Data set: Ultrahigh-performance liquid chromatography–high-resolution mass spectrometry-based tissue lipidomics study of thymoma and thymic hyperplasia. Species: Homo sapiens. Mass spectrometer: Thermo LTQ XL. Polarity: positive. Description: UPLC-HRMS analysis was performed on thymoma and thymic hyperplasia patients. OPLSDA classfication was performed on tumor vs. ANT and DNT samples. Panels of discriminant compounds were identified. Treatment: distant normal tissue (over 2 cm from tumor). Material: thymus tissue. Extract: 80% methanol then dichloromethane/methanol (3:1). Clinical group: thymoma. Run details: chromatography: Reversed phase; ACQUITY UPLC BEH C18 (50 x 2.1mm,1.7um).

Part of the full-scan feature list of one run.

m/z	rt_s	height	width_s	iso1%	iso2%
972.782	870	6.4e3	27	-	-
944.751	870	4.1e3	35	-	-
686.553	870	4.0e3	39	64	-
990.794	870	3.0e3	34	-	-
698.253	871	5.0e4	11	45	30
660.638	871	2.5e4	45	-	-
956.787	871	1.2e4	11	67	-
626.569	871	1.2e4	9	-	-
780.668	871	9.6e3	16	-	-
654.600	871	9.3e3	8	43	-
807.687	871	5.3e3	19	-	-
882.650	871	4.1e3	13	128	-
832.698	871	3.9e3	23	-	-
962.761	871	3.1e3	30	-	-
836.693	871	2.7e3	23	-	-
312.016	873	4.3e3	102	-	-
425.361	873	4.1e3	47	-	-
726.621	873	4.0e3	18	-	-
900.725	873	2.8e3	15	-	-
429.350	873	2.7e3	4	-	-
970.767	873	2.6e3	12	-	-
778.653	874	5.5e3	41	45	-
658.622	874	5.4e3	39	-	-
652.585	874	5.0e3	15	53	-
800.612	874	4.4e3	6	-	-
174.127	874	2.7e3	21	-	-
827.698	875	4.1e4	8	58	14
768.669	875	8.2e3	21	62	-
810.678	875	7.6e3	7	57	-
954.772	875	5.5e3	24	-	-
962.799	875	3.7e3	19	-	-
988.776	875	2.8e3	22	-	-
760.641	876	8.4e3	9	73	-
806.684	876	7.9e3	17	-	-
774.598	876	7.2e3	8	-	-
632.606	876	6.6e3	45	57	-
990.829	876	5.4e3	13	58	-
268.076	876	2.8e3	21	-	-
927.744	876	2.6e3	13	-	-
228.990	876	2.5e3	8	-	-
706.596	877	4.4e4	7	36	-
718.595	877	8.2e3	33	-	-
924.782	877	7.3e3	12	72	-
592.600	877	5.0e3	7	-	-
1018.751	877	3.8e3	11	-	-
861.136	877	2.9e3	7	-	-
940.777	877	2.7e3	8	-	-
858.714	877	2.7e3	12	-	-
146.173	877	2.6e3	27	-	-
172.152	877	2.5e3	21	-	-
522.595	878	2.2e4	41	34	-
784.663	878	1.2e4	7	40	-
638.653	878	8.1e3	6	40	-
732.611	878	7.1e3	11	46	-
979.832	878	4.3e3	14	-	-
663.449	878	4.2e3	7	56	-
964.776	878	3.5e3	31	-	-
601.520	878	2.7e3	25	-	-
794.685	879	4.0e4	13	41	13
815.698	879	1.7e4	7	52	-
593.595	879	5.1e3	15	49	-
634.622	879	4.1e3	28	-	-
642.564	879	3.6e3	27	-	-
359.010	879	3.0e3	14	-	-
671.599	879	2.9e3	10	-	-
610.537	879	2.6e3	19	-	-
300.201	880	3.8e3	67	-	-
1043.062	880	2.9e3	7	-	-
146.081	880	2.7e3	13	-	-
115.086	880	2.7e3	7	-	-
766.653	881	1.8e4	16	45	-
273.493	881	6.8e3	25	-	-
771.608	881	2.8e3	8	-	-
197.128	881	2.6e3	18	-	-
883.249	882	4.6e4	5	79	50
789.683	882	2.5e4	7	53	10
833.268	882	1.8e4	8	-	-
888.299	882	9.1e3	7	-	-
835.266	882	8.2e3	5	-	-
873.264	882	8.1e3	6	-	-
673.537	882	7.0e3	29	48	-
208.063	882	6.4e3	6	-	-
859.248	882	4.8e3	7	-	-
719.598	882	3.8e3	34	-	-
157.133	882	3.0e3	66	-	-
1028.390	882	2.6e3	6	-	-
792.668	883	1.6e4	15	56	-
196.808	883	1.0e4	11	-	-
889.300	883	9.4e3	6	63	29
874.264	883	8.6e3	6	79	-
740.637	883	6.8e3	46	-	-
736.540	883	6.4e3	41	-	-
208.313	883	5.6e3	6	37	-
208.562	883	3.9e3	5	-	-
764.572	883	3.6e3	33	-	-
618.264	883	3.6e3	6	-	-
820.701	884	3.0e4	12	47	11
950.799	884	1.2e4	17	64	-
661.641	884	1.0e4	45	63	-
710.516	884	7.6e3	50	-	-
